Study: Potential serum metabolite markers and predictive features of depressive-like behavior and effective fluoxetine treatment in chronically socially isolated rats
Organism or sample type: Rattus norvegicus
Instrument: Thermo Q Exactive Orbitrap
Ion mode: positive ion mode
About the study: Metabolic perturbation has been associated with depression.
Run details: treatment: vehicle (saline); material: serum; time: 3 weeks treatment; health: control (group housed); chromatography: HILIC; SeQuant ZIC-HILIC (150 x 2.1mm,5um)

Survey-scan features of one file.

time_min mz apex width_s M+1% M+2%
8.16 73.0840 4.5e5 10 - -
8.16 104.0703 3.9e5 17 - -
8.16 181.0140 1.7e5 60 - -
8.16 83.0806 1.5e5 129 - -
8.16 134.1059 5.7e4 20 - -
8.16 148.0601 4.4e4 40 - -
8.22 792.5875 1.1e6 17 55 -
8.22 818.6015 3.8e5 17 - -
8.33 800.6137 1.7e6 10 - -
8.33 796.6180 1.7e6 14 - -
8.33 754.5367 1.5e6 17 - -
8.33 822.5620 1.3e6 20 48 -
8.33 770.5654 8.6e5 10 - -
8.33 815.6312 8.2e5 10 - -
8.39 207.1123 1.4e6 10 - -
8.39 184.0726 3.3e5 20 - -
8.44 151.1438 1.8e6 13 - -
8.44 145.0837 1.5e6 13 - -
8.44 748.5814 1.5e6 13 41 -
8.44 546.2813 1.4e6 20 27 -
8.44 104.1021 1.2e6 10 - -
8.44 744.5878 1.1e6 13 46 -
8.44 81.6174 5.7e5 10 - -
8.50 104.1114 1.3e6 19 - -
8.50 106.1110 1.3e6 13 - -
8.50 84.0806 1.2e6 115 - -
8.50 139.1187 1.2e6 17 - -
8.50 522.2813 5.3e5 13 - -
8.50 842.5873 5.2e5 16 60 -
8.50 838.5560 5.0e5 13 - -
8.50 796.5458 2.8e5 16 - -
8.50 184.9850 1.7e5 73 - -
8.55 85.0282 1.8e6 10 - -
8.55 144.1017 1.6e6 10 - -
8.55 814.5569 1.3e6 13 47 19
8.55 92.1097 8.1e5 20 - -
8.55 145.0492 6.0e5 23 - -
8.55 143.1176 5.4e5 23 - -
8.55 840.5716 5.3e5 13 - -
8.55 126.0548 3.0e5 13 - -
8.61 136.0752 1.6e6 10 - -
8.61 173.1281 1.3e6 13 - -
8.61 858.5821 1.2e6 16 47 19
8.61 856.5669 9.1e5 13 44 -
8.61 86.0987 8.3e5 16 - -
8.61 828.5350 6.8e5 13 - -
8.61 148.1328 5.7e5 16 - -
8.61 854.5508 5.0e5 13 44 -
8.61 812.5427 3.7e5 13 - -
8.61 870.5445 1.8e5 20 - -
8.61 131.5333 1.5e5 96 - -
8.66 132.0945 1.3e6 13 - -
8.66 110.0198 9.6e5 43 - -
8.66 132.0904 6.9e5 20 - -
8.66 874.5771 4.6e5 13 58 -
8.66 846.5446 2.9e5 16 58 -
8.66 872.5592 2.8e5 13 - -
8.66 70.0651 2.8e5 16 - -
8.66 229.1542 2.0e5 26 - -
8.66 80.0492 1.9e5 20 - -
8.66 342.3356 1.8e5 26 - -
8.66 76.0392 9.7e4 39 - -
8.66 109.0221 9.6e4 20 - -
8.71 372.2370 8.9e5 13 - -
8.71 207.0565 6.0e5 43 - -
8.71 74.0963 4.7e5 36 - -
8.71 79.0289 3.8e5 428 - -
8.71 179.0618 1.9e5 79 - -
8.71 102.1276 1.7e5 20 - -
8.77 807.6329 1.4e6 13 47 -
8.77 200.1276 3.9e5 13 - -
8.77 69.0447 3.0e5 20 - -
8.77 84.0661 1.9e5 36 - -
8.77 66.0338 1.7e5 273 - -
8.77 168.0384 1.5e5 26 - -
8.82 148.0964 1.8e6 13 - -
8.82 82.0649 1.2e6 13 - -
8.82 160.1328 7.9e5 13 - -
8.82 827.6967 6.8e5 13 60 -
8.82 841.7112 2.0e5 13 - -
8.82 79.0415 1.5e5 23 - -
8.82 61.0285 1.4e5 66 - -
8.88 783.6346 1.2e6 13 49 -
8.88 90.4078 1.0e6 10 - -
8.88 759.6335 9.8e5 13 52 -
8.88 90.0548 6.3e5 131 - -
8.88 829.7123 4.2e5 17 54 -
8.88 773.6505 3.1e5 13 - -
8.88 171.1487 1.7e5 85 - -
8.88 89.5064 9.1e4 26 - -
8.88 227.0833 8.6e4 20 - -
8.93 150.0580 1.3e6 23 - -
8.93 239.1019 8.5e5 69 - -
8.93 125.0150 3.8e5 39 - -
8.93 146.9800 2.9e5 46 - -
8.93 83.0682 1.8e5 63 - -
8.99 130.0848 9.6e5 40 - -
8.99 72.0806 6.1e5 39 - -
8.99 221.1101 4.7e5 69 - -
9.04 380.2549 8.7e5 13 - -
9.04 184.0644 6.1e5 17 - -
9.04 166.0414 4.2e5 46 - -
9.04 217.0966 4.1e5 20 - -
9.04 131.0891 2.4e5 27 - -
9.04 98.9839 1.7e5 43 - -
9.04 130.5330 1.4e5 43 - -
9.10 536.3700 1.3e6 10 - -
9.10 542.3234 7.8e5 13 38 -
9.10 131.0908 6.7e5 10 - -
9.10 223.1070 5.9e5 13 - -
9.10 124.9992 3.1e5 30 - -
9.10 140.0104 2.9e5 20 - -
9.10 141.1019 1.3e5 40 - -
9.16 478.3270 4.2e5 20 - -
9.16 71.0711 2.7e5 13 - -
9.21 496.3884 1.4e6 17 - -
9.21 496.3983 7.1e5 17 - -
9.21 130.3338 1.9e5 13 - -
9.27 124.0831 1.7e6 17 - -
9.27 102.0548 7.2e5 13 - -
9.27 124.3339 5.1e5 17 - -
9.27 103.0864 3.3e5 16 - -
9.27 71.0718 2.1e5 17 - -
9.32 60.0445 7.8e5 13 - -
9.32 538.4209 4.5e5 13 - -
9.32 492.3067 3.4e5 13 - -
9.32 209.0537 2.0e5 65 - -
9.38 146.1172 1.3e6 13 - -
9.38 83.0577 8.9e5 55 - -
9.38 141.1130 7.9e5 10 - -
9.38 90.0911 6.6e5 20 - -
9.38 278.0935 4.4e5 10 - -
9.38 584.3331 4.4e5 16 - -
9.38 586.3489 4.0e5 13 - -
9.38 189.1229 3.1e5 13 - -
9.38 83.0666 2.4e5 26 - -
9.38 88.0755 2.1e5 43 - -
9.38 586.2347 1.9e5 10 - -
9.38 83.0699 1.6e5 43 - -
9.38 808.5808 1.1e5 29 - -
9.43 248.1485 1.5e6 13 - -
9.43 506.3592 1.3e6 10 - -
9.43 204.1225 1.2e6 16 - -
9.43 512.3333 1.1e6 19 24 -
9.43 380.2549 1.0e6 26 23 -
9.43 120.1016 1.0e6 13 - -
9.43 815.6971 9.5e5 26 - -
9.43 74.0963 4.5e5 48 - -
9.43 245.1488 4.4e5 13 - -
9.43 382.2705 4.4e5 23 19 -
9.43 328.1379 4.1e5 22 - -
9.43 82.0479 4.0e5 144 - -
9.43 123.0852 3.6e5 42 - -
9.43 111.0550 3.6e5 19 - -
9.43 162.0819 3.2e5 13 - -
9.43 810.5976 3.1e5 29 41 -
9.43 241.0991 2.6e5 75 - -
9.43 782.5661 2.6e5 26 41 -
9.43 279.1330 2.5e5 19 - -
9.43 130.1588 2.2e5 20 - -
9.43 786.5981 1.8e5 26 67 -
9.43 264.2678 1.8e5 32 - -
9.43 814.6850 1.8e5 22 - -
9.43 102.1275 1.6e5 39 - -
9.43 378.2393 1.6e5 26 - -
9.43 817.7029 1.5e5 19 - -
9.43 70.0650 1.4e5 29 - -
9.43 552.3288 1.2e5 19 - -
9.43 760.5792 1.2e5 29 - -
9.43 98.0599 7.2e4 45 - -
9.48 266.0742 1.0e6 16 - -
9.48 168.0649 9.8e5 13 - -
9.48 144.0649 7.7e5 16 - -
9.48 129.1019 4.2e5 13 - -
9.48 510.3175 3.2e5 16 - -
9.48 120.0653 1.8e5 29 - -
9.48 310.1275 1.7e5 22 - -
9.48 180.1011 1.3e5 29 - -
9.48 142.0859 1.1e5 26 - -
9.48 129.0656 1.1e5 22 - -
9.48 83.0401 9.2e4 65 - -
9.48 811.6644 8.5e4 16 - -
9.48 138.9948 8.3e4 29 - -
9.54 102.0911 1.2e6 13 - -
9.54 148.0964 6.1e5 19 - -
9.54 60.0807 3.1e5 10 - -
9.54 357.1056 2.4e5 26 - -
9.54 443.2594 2.3e5 13 - -
9.54 203.0521 2.2e5 26 - -
9.54 88.0503 2.1e5 13 - -
9.54 100.1114 1.3e5 16 - -
9.59 61.0398 1.5e6 19 - -
9.59 213.9822 1.2e6 13 - -
9.59 80.0493 9.3e5 13 - -
9.59 172.9558 8.0e5 16 - -
9.59 249.0080 7.2e5 13 - -
9.59 85.0282 4.0e5 16 - -
9.59 215.9790 3.3e5 13 - -
9.59 148.0599 2.5e5 13 - -
9.59 197.0004 2.0e5 16 - -
9.59 163.0597 1.4e5 26 - -
9.59 125.1064 1.3e5 26 - -
9.59 79.0415 1.1e5 35 - -
9.59 280.1380 7.5e4 26 - -
9.64 180.0862 1.2e6 19 - -
9.64 118.0801 9.8e5 13 - -
9.64 123.0963 9.0e5 9 - -
9.64 159.1130 8.3e5 13 - -
9.64 378.1593 7.7e5 19 14 -
9.64 64.0158 6.9e5 48 - -
9.64 76.0756 6.4e5 13 - -
9.64 576.3281 3.8e5 19 - -
9.64 105.0421 3.7e5 71 - -
9.64 145.0491 3.5e5 22 - -
9.64 592.3229 3.4e5 13 - -
9.64 359.1028 3.2e5 13 - -
9.64 133.0606 2.0e5 22 - -
9.64 759.5699 1.7e5 29 - -
9.64 230.1380 1.4e5 26 - -
9.64 546.2817 6.1e4 26 - -
9.70 77.0911 1.1e6 13 - -
9.70 126.0660 6.4e5 19 - -
9.70 60.0556 4.0e5 13 - -
9.70 114.0912 2.9e5 22 - -
9.70 86.0598 1.9e5 45 - -
9.70 272.0755 8.1e4 13 - -
9.70 128.1066 6.9e4 32 - -
9.75 413.1365 1.1e6 16 22 -
9.75 150.1123 7.3e5 19 - -
9.75 60.0446 6.3e5 19 - -
9.75 315.1110 5.8e5 10 - -
9.75 516.1154 3.8e5 19 - -
9.75 367.1489 1.8e5 48 - -
9.75 61.0285 1.1e5 29 - -
9.75 122.0267 1.0e5 39 - -
9.75 179.0622 9.7e4 20 - -
9.75 76.0392 6.6e4 13 - -
9.75 82.0525 3.9e4 13 - -
9.80 247.1282 1.0e6 16 - -
9.80 245.1601 4.4e5 13 - -
9.80 189.1230 1.0e5 13 - -
9.80 122.0962 9.4e4 16 - -
9.80 195.1223 9.1e4 13 - -
9.80 184.9327 6.5e4 13 - -
9.80 715.5609 6.1e4 13 - -
9.80 106.0524 5.2e4 13 - -
9.86 152.0703 1.1e5 13 - -
9.91 61.0398 1.3e6 32 - -
9.91 609.0531 8.4e4 19 - -
9.91 553.5567 8.3e4 13 - -
9.97 118.0644 1.3e6 13 - -
9.97 553.0574 1.0e6 16 - -
9.97 552.0586 9.1e5 16 - -
9.97 554.0558 7.9e5 19 44 31
9.97 551.0605 5.4e5 19 - -
9.97 873.0735 4.2e5 16 - -
9.97 874.0714 4.0e5 16 88 -
9.97 872.0749 3.5e5 16 - -
9.97 550.0614 3.4e5 19 - -
9.97 605.0571 3.0e5 19 - -
10.02 179.0402 1.7e6 23 - -
10.02 130.0674 1.3e6 13 - -
10.02 707.0736 1.3e6 19 - -
10.02 712.0657 1.2e6 19 - -
10.02 716.0594 8.9e5 19 - -
10.02 121.0642 8.0e5 16 - -
10.02 446.0524 7.4e5 16 - -
10.02 91.0540 6.9e5 13 - -
10.02 181.0371 6.1e5 19 - -
10.02 710.0686 6.0e5 19 - -
10.02 444.0549 5.4e5 16 - -
10.02 191.1046 5.3e5 16 - -
10.02 164.0700 5.0e5 13 - -
10.02 156.0739 4.6e5 13 - -
10.02 393.0491 4.5e5 19 - -
10.02 499.0532 4.3e5 19 - -
10.02 105.0900 3.5e5 10 - -
10.02 71.0370 3.3e5 19 - -
10.02 607.0554 3.1e5 16 - -
10.02 95.0489 2.5e5 13 - -
10.02 819.0713 2.5e5 16 - -
10.02 447.0493 2.5e5 10 - -
10.02 871.0746 2.5e5 16 - -
10.02 442.0586 2.4e5 13 - -
10.02 821.0669 2.3e5 19 - -
10.02 232.0433 2.2e5 19 - -
10.02 90.0605 2.2e5 10 - -
10.02 79.4502 2.0e5 19 - -
10.02 395.0465 1.8e5 19 - -
10.02 339.0474 1.3e5 19 - -
10.02 110.0597 1.0e5 29 - -
10.07 174.0845 1.6e6 16 - -
10.07 127.0753 7.2e5 13 - -
10.07 236.1618 6.3e5 13 - -
10.07 160.0752 4.2e5 16 - -
10.07 182.0894 4.0e5 13 - -
10.07 144.0804 2.3e5 19 - -
10.13 255.1331 1.6e6 13 - -
10.13 119.0916 1.5e6 16 - -
10.13 118.1007 1.3e6 16 - -
10.13 273.1203 5.4e5 23 - -
10.13 295.1281 4.9e5 13 - -
10.13 145.0491 4.1e5 10 - -
10.13 275.1959 2.0e5 13 - -
10.18 201.9896 1.3e6 16 - -
10.18 203.9870 5.7e5 13 - -
10.18 118.0504 4.7e5 22 - -
10.18 110.0200 4.5e5 19 - -
10.18 213.9824 3.7e5 13 - -
10.18 154.9897 2.6e5 19 - -
10.23 116.0770 1.3e6 10 - -
10.23 104.0696 1.1e6 13 - -
10.23 116.0630 7.9e5 10 - -
10.23 116.1038 4.5e5 10 - -
10.23 116.0838 2.5e5 13 - -
10.23 245.1596 1.3e5 13 - -
10.29 121.0805 1.5e6 13 - -
10.29 160.0962 1.1e6 10 - -
10.29 157.0968 2.4e5 13 - -
10.29 312.1099 1.8e5 16 - -
10.29 98.0598 1.4e5 19 - -
10.29 80.0494 1.1e5 36 - -
10.29 494.3222 7.1e4 16 - -
10.29 192.1013 6.5e4 33 - -
10.34 86.9084 1.7e6 20 - -
10.34 496.3383 1.2e6 23 - -
10.34 158.0807 8.1e5 16 - -
10.34 456.1848 7.8e5 20 21 -
10.34 182.9847 7.5e5 23 - -
10.34 125.9373 6.7e5 20 - -
10.34 524.3694 5.2e5 23 29 -
10.34 520.3384 5.0e5 20 - -
10.34 128.0701 4.9e5 30 - -
10.34 148.0964 4.4e5 19 - -
10.34 758.5661 2.9e5 16 - -
10.34 127.9349 2.5e5 20 - -
10.34 138.9949 2.4e5 20 - -
10.34 522.3536 2.3e5 20 - -
10.34 168.0651 1.9e5 16 - -
10.34 216.1224 1.5e5 23 - -
10.34 782.5670 1.5e5 16 - -
10.34 195.1222 1.4e5 16 - -
10.34 810.5972 1.3e5 16 - -
10.34 545.3415 1.1e5 16 - -
10.34 184.9852 7.1e4 16 - -
10.34 256.2991 6.6e4 30 - -
10.34 67.0291 5.0e4 36 - -
10.34 198.1121 4.7e4 30 - -
10.40 245.1488 9.1e5 13 - -
10.40 83.0575 6.2e5 16 - -
10.40 132.0653 4.6e5 10 - -
10.40 123.0550 3.9e5 20 - -
10.40 88.0391 3.3e5 26 - -
10.40 280.1381 3.2e5 23 - -
10.40 94.0524 2.9e5 176 - -
10.40 212.0945 2.4e5 16 - -
10.40 262.1276 1.9e5 13 - -
10.40 204.1226 1.8e5 20 - -
10.40 171.1487 1.7e5 40 - -
10.40 194.1171 1.4e5 40 - -
10.40 146.1172 1.2e5 17 - -
10.40 83.0518 1.0e5 20 - -
10.40 88.1118 8.0e4 16 - -
10.40 188.0912 7.3e4 13 - -
10.40 342.3356 7.3e4 23 - -
10.40 284.3300 5.8e4 33 - -
10.40 366.3357 5.3e4 17 - -
10.45 141.1132 1.5e6 17 - -
10.45 62.0602 5.4e5 16 - -
10.45 182.0574 5.1e5 17 8 -
10.45 83.0687 8.9e4 30 - -
10.45 93.0446 4.0e4 30 - -
10.51 162.1120 1.8e6 13 - -
10.51 112.8955 1.7e6 27 - -
10.51 134.0809 5.4e5 13 - -
10.51 114.8924 4.4e5 27 - -
10.51 534.2944 2.4e5 27 - -
10.51 196.0731 1.9e5 17 - -
10.51 191.9819 1.8e5 23 - -
10.51 558.2941 1.0e5 23 28 -
10.51 106.9504 9.8e4 27 - -
10.51 302.9871 8.0e4 20 - -
10.51 116.8906 7.1e4 23 - -
10.51 582.2944 6.5e4 13 - -
10.51 256.9817 4.4e4 20 - -
10.51 112.0867 2.9e4 23 - -
10.56 280.8176 5.3e5 20 - -
10.56 282.8152 3.1e5 20 - -
10.56 122.9184 1.6e5 13 - -
10.56 179.9820 1.5e5 13 - -
10.56 196.8568 1.3e5 23 - -
10.56 259.0918 1.1e5 20 - -
10.56 356.0500 7.1e4 17 - -
10.56 284.8130 6.4e4 17 - -
10.56 139.9144 5.8e4 23 - -
10.56 214.9538 5.5e4 20 - -
10.56 122.9085 4.1e4 13 - -
10.56 79.9811 3.9e4 13 - -
10.56 107.0602 3.5e4 23 - -
10.62 294.8424 1.3e6 13 - -
